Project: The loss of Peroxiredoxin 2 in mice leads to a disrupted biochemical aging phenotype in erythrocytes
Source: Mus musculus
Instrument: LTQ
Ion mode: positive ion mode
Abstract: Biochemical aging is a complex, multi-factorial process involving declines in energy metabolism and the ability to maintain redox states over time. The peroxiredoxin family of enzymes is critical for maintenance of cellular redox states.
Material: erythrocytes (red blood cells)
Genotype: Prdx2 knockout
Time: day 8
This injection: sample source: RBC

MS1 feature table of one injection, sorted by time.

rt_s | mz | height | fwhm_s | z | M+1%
38 | 648.6 | 6.5e4 | 2 | - | -
38 | 666.6 | 6.4e4 | 4 | - | -
38 | 798.4 | 6.3e4 | 3 | - | -
38 | 834.4 | 6.0e4 | 3 | 1 | 23
38 | 730.4 | 5.7e4 | 3 | - | -
38 | 580.5 | 5.6e4 | 2 | 1 | 24
38 | 784.4 | 5.1e4 | 2 | 1 | 24
38 | 662.5 | 5.0e4 | 4 | 1 | 25
38 | 514.7 | 4.8e4 | 4 | 1 | 14
38 | 564.6 | 4.6e4 | 3 | - | -
38 | 818.5 | 4.5e4 | 3 | - | -
38 | 512.6 | 4.4e4 | 3 | 1 | 15
38 | 700.5 | 4.2e4 | 3 | 1 | 19
38 | 716.5 | 4.0e4 | 3 | 1 | 27
38 | 442.6 | 4.0e4 | 3 | - | -
38 | 664.5 | 3.8e4 | 2 | 1 | 58
38 | 816.4 | 3.3e4 | 2 | 1 | 68
38 | 360.8 | 3.2e4 | 5 | - | -
38 | 852.5 | 3.1e4 | 2 | 1 | 39
38 | 774.6 | 2.7e4 | 2 | 1 | 40
38 | 800.5 | 2.3e4 | 4 | 1 | 52
38 | 362.8 | 2.2e4 | 5 | 1 | 30
38 | 622.6 | 2.2e4 | 1 | - | -
38 | 718.6 | 2.1e4 | 2 | - | -
38 | 528.6 | 2.0e4 | 2 | - | -
38 | 418.4 | 2.0e4 | 5 | - | -
38 | 444.7 | 2.0e4 | 3 | - | -
38 | 656.6 | 1.9e4 | 2 | - | -
38 | 678.5 | 1.7e4 | 3 | 1 | 28
38 | 723.3 | 1.6e4 | 2 | - | -
38 | 832.5 | 1.6e4 | 2 | - | -
38 | 986.4 | 1.6e4 | 2 | - | -
38 | 910.4 | 1.6e4 | 1 | - | -
38 | 690.7 | 1.4e4 | 2 | - | -
38 | 808.6 | 1.4e4 | 2 | 1 | 71
38 | 830.4 | 1.4e4 | 2 | - | -
38 | 673.4 | 1.3e4 | 2 | 1 | 62
38 | 758.7 | 1.2e4 | 2 | - | -
38 | 640.6 | 1.2e4 | 3 | - | -
38 | 757.5 | 1.2e4 | 2 | - | -
38 | 970.3 | 1.2e4 | 2 | - | -
38 | 824.5 | 1.1e4 | 3 | - | -
38 | 676.6 | 1.1e4 | 2 | - | -
38 | 688.6 | 8.1e3 | 3 | - | -
38 | 790.6 | 7.9e3 | 2 | - | -
38 | 624.8 | 7.9e3 | 2 | - | -
38 | 900.5 | 7.9e3 | 3 | - | -
38 | 654.5 | 7.4e3 | 3 | - | -
38 | 988.4 | 7.3e3 | 2 | - | -
38 | 429.7 | 7.1e3 | 3 | - | -
38 | 482.9 | 6.9e3 | 3 | - | -
38 | 294.9 | 6.8e4 | 5 | - | -
38 | 662.4 | 5.5e4 | 3 | 1 | 23
38 | 412.7 | 5.2e4 | 4 | - | -
38 | 211.2 | 5.1e4 | 3 | - | -
38 | 814.4 | 3.8e4 | 3 | - | -
38 | 918.3 | 3.6e4 | 3 | - | -
38 | 884.3 | 3.0e4 | 2 | - | -
38 | 600.7 | 2.7e4 | 4 | - | -
38 | 836.4 | 2.4e4 | 3 | - | -
38 | 680.5 | 2.2e4 | 2 | - | -
38 | 860.6 | 1.8e4 | 1 | - | -
38 | 623.4 | 1.8e4 | 3 | - | -
38 | 672.6 | 1.7e4 | 2 | - | -
38 | 741.4 | 1.7e4 | 3 | - | -
38 | 748.4 | 1.7e4 | 3 | - | -
38 | 639.5 | 1.7e4 | 3 | - | -
38 | 657.5 | 1.6e4 | 2 | - | -
38 | 498.7 | 1.6e4 | 5 | 1 | 35
38 | 612.5 | 1.5e4 | 3 | - | -
38 | 903.5 | 1.5e4 | 2 | 1 | 81
38 | 807.5 | 1.5e4 | 2 | - | -
38 | 253.2 | 1.5e4 | 3 | - | -
38 | 537.7 | 1.4e4 | 2 | - | -
38 | 841.6 | 1.4e4 | 3 | - | -
38 | 935.5 | 1.3e4 | 2 | - | -
38 | 570.5 | 1.3e4 | 3 | - | -
38 | 706.8 | 1.3e4 | 4 | - | -
38 | 764.4 | 1.2e4 | 2 | - | -
38 | 870.5 | 1.2e4 | 4 | - | -
38 | 752.6 | 1.2e4 | 4 | - | -
38 | 740.4 | 1.1e4 | 4 | - | -
38 | 840.4 | 1.0e4 | 2 | - | -
38 | 655.5 | 1.0e4 | 2 | - | -
38 | 738.6 | 7.5e3 | 3 | - | -
39 | 236.1 | 6.4e4 | 1 | - | -
39 | 220.1 | 3.6e4 | 1 | - | -
39 | 197.1 | 3.6e4 | 6 | - | -
39 | 213.2 | 3.6e4 | 1 | - | -
39 | 237.2 | 1.8e4 | 1 | - | -
39 | 605.7 | 1.8e4 | 3 | - | -
39 | 484.7 | 1.8e4 | 1 | - | -
39 | 468.6 | 1.6e4 | 1 | - | -
39 | 296.9 | 1.4e4 | 1 | - | -
39 | 235.3 | 1.3e4 | 3 | - | -
39 | 652.8 | 1.3e4 | 1 | - | -
39 | 735.5 | 1.3e4 | 2 | - | -
39 | 538.6 | 1.2e4 | 1 | - | -
39 | 675.7 | 1.2e4 | 2 | - | -
39 | 525.4 | 1.1e4 | 1 | - | -
